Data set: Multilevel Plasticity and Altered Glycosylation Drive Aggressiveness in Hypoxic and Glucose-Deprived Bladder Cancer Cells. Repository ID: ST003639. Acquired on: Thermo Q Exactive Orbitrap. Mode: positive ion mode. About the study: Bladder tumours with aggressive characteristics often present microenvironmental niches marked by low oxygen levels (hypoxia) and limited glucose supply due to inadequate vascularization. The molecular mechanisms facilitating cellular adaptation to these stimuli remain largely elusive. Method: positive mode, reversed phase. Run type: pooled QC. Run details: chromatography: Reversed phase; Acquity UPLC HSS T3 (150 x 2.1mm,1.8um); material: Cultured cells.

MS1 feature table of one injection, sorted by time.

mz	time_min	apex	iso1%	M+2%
91.028	3.54	3.4e5	-	-
169.086	3.54	1.2e5	-	-
143.035	3.54	8.4e4	-	-
249.939	3.54	7.9e4	-	-
101.985	3.54	7.4e4	-	-
125.981	3.54	7.1e4	-	-
175.112	3.54	6.3e4	-	-
155.011	3.56	7.4e4	-	-
246.134	3.56	6.9e4	-	-
83.050	3.56	6.4e4	-	-
401.874	3.56	5.9e4	-	-
247.206	3.56	5.9e4	-	-
222.961	3.58	9.5e4	-	-
225.110	3.58	7.4e4	-	-
176.032	3.58	6.7e4	-	-
181.086	3.60	2.2e5	-	-
149.060	3.60	2.0e5	-	-
151.047	3.60	1.2e5	-	-
136.065	3.62	2.0e5	-	-
244.227	3.62	1.7e5	-	-
325.920	3.62	1.2e5	-	-
159.033	3.62	1.1e5	-	-
143.045	3.62	9.2e4	-	-
288.906	3.62	8.0e4	-	-
193.065	3.64	2.0e5	-	-
537.166	3.64	8.8e4	-	-
255.044	3.64	8.7e4	-	-
138.091	3.64	5.8e4	-	-
199.988	3.66	7.4e4	-	-
331.895	3.66	6.8e4	-	-
135.979	3.68	2.3e5	-	-
113.932	3.68	1.9e5	-	-
154.939	3.68	1.5e5	-	-
142.994	3.68	1.1e5	-	-
125.949	3.68	8.2e4	-	-
99.513	3.70	8.1e4	-	-
213.983	3.72	7.2e4	-	-
153.998	3.72	6.9e4	-	-
215.125	3.72	5.6e4	-	-
181.170	3.74	1.6e5	-	-
147.034	3.74	1.5e5	-	-
268.063	3.74	9.7e4	-	-
165.051	3.74	5.9e4	-	-
329.933	3.76	1.2e5	-	-
178.159	3.76	1.0e5	-	-
190.159	3.76	7.2e4	-	-
281.094	3.76	6.7e4	-	-
141.914	3.76	5.6e4	-	-
124.112	3.78	1.2e5	-	-
101.097	3.78	1.2e5	-	-
91.055	3.78	7.4e4	-	-
110.016	3.78	7.3e4	-	-
199.130	3.81	3.0e5	-	-
177.148	3.81	2.7e5	-	-
113.960	3.81	1.8e5	-	-
110.027	3.81	1.6e5	-	-
113.997	3.81	1.6e5	-	-
143.034	3.81	9.8e4	-	-
109.076	3.81	8.1e4	-	-
149.034	3.81	8.1e4	-	-
84.086	3.81	7.8e4	-	-
177.127	3.83	1.8e5	-	-
83.038	3.83	1.7e5	-	-
182.999	3.83	1.2e5	-	-
154.985	3.83	1.2e5	-	-
159.117	3.83	8.6e4	-	-
128.514	3.83	8.5e4	-	-
102.007	3.83	8.4e4	-	-
127.982	3.83	7.9e4	-	-
136.012	3.85	3.4e5	-	-
259.894	3.85	3.3e5	-	-
230.175	3.85	2.8e5	-	-
113.956	3.85	2.7e5	-	-
155.001	3.85	2.5e5	-	-
143.049	3.85	2.4e5	-	-
136.016	3.85	2.3e5	-	-
154.978	3.85	2.3e5	-	-
125.994	3.85	1.4e5	-	-
98.517	3.85	1.3e5	-	-
102.040	3.85	1.1e5	-	-
164.107	3.85	1.1e5	-	-
144.037	3.85	1.1e5	-	-
141.968	3.85	9.6e4	-	-
114.098	3.85	9.5e4	-	-
289.927	3.85	8.4e4	-	-
182.977	3.85	8.2e4	-	-
125.981	3.85	8.1e4	-	-
197.117	3.85	7.4e4	-	-
167.025	3.85	6.8e4	-	-
120.031	3.85	6.5e4	-	-
144.024	3.87	2.3e5	-	-
255.939	3.87	2.0e5	-	-
183.986	3.87	1.5e5	-	-
176.032	3.87	7.2e4	-	-
246.946	3.89	2.8e5	-	-
136.027	3.89	2.4e5	-	-
121.029	3.89	2.3e5	-	-
110.014	3.89	1.5e5	-	-
143.034	3.89	1.4e5	-	-
125.978	3.89	1.2e5	-	-
